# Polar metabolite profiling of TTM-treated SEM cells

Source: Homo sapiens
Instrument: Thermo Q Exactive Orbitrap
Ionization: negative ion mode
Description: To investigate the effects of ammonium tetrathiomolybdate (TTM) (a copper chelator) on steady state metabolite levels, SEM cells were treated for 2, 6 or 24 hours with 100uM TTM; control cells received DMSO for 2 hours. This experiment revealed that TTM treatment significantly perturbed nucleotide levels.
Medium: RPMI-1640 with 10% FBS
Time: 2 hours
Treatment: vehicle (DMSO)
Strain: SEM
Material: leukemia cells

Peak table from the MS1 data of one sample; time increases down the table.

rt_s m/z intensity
521 73.029 3.7e5
521 396.023 3.4e5
522 367.068 3.0e6
522 325.023 2.0e6
522 127.003 1.9e6
522 165.051 1.7e6
522 369.084 1.5e6
522 152.035 1.3e6
522 187.022 1.1e6
522 431.103 9.1e5
522 373.098 7.1e5
522 391.088 7.0e5
522 397.079 6.7e5
522 84.770 5.4e5
524 165.049 2.8e6
524 272.088 1.6e6
524 309.915 1.5e6
524 327.028 1.0e6
524 191.037 9.2e5
524 369.044 8.7e5
524 220.082 8.1e5
524 238.064 7.9e5
524 249.025 7.8e5
524 421.062 7.0e5
524 344.036 6.9e5
524 312.071 6.8e5
524 239.019 6.7e5
524 354.073 5.2e5
524 91.731 4.0e5
524 321.092 3.2e5
524 242.030 2.9e5
525 411.094 1.9e6
525 253.056 1.3e6
525 168.012 1.1e6
525 366.072 7.8e5
525 124.988 6.0e5
525 92.047 5.8e5
525 333.092 5.4e5
525 81.046 4.3e5
525 148.033 4.1e5
